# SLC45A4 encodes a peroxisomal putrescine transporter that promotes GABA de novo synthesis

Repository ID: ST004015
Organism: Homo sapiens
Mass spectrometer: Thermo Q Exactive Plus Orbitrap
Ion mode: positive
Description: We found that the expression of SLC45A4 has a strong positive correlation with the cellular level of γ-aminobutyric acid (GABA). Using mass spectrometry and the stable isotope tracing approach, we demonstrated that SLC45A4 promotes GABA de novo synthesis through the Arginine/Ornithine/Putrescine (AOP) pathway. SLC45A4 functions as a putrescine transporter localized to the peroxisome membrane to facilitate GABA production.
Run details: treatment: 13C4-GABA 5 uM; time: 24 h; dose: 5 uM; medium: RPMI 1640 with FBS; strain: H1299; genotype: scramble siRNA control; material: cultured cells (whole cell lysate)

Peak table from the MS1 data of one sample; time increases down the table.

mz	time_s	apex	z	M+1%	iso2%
160.095	222	3.8e4	-	-	-
571.931	222	2.5e5	-	-	-
537.878	222	1.9e5	-	-	-
214.987	222	1.1e5	-	-	-
578.904	222	1.0e5	-	-	-
552.909	222	9.3e4	-	-	-
316.969	222	5.7e4	-	-	-
140.037	223	2.2e5	-	-	-
314.972	223	1.6e5	-	-	-
419.274	223	1.1e5	-	-	-
137.046	223	6.4e4	-	-	-
412.070	223	6.3e4	-	-	-
311.031	223	4.0e4	-	-	-
272.079	223	1.6e5	-	-	-
233.871	223	6.0e4	-	-	-
269.087	223	4.5e4	-	-	-
371.043	224	6.1e4	-	-	-
301.212	224	4.7e4	-	-	-
404.958	224	3.9e4	-	-	-
185.164	225	5.4e4	-	-	-
296.061	225	5.6e4	-	-	-
182.947	225	3.2e4	-	-	-
197.960	226	1.7e5	-	-	-
256.909	227	4.0e4	-	-	-
363.227	227	3.4e4	-	-	-
215.125	228	1.0e5	-	-	-
298.995	228	9.2e4	-	-	-
180.950	228	4.2e4	-	-	-
141.983	228	3.7e4	-	-	-
297.935	229	6.5e4	-	-	-
202.000	229	5.1e4	-	-	-
189.018	229	3.3e4	-	-	-
214.180	229	3.3e4	-	-	-
444.379	229	7.9e4	-	-	-
238.987	229	4.2e4	-	-	-
331.904	230	3.4e4	-	-	-
182.026	231	1.1e5	-	-	-
324.201	231	3.2e4	-	-	-
175.985	231	3.8e4	-	-	-
185.080	231	3.6e4	-	-	-
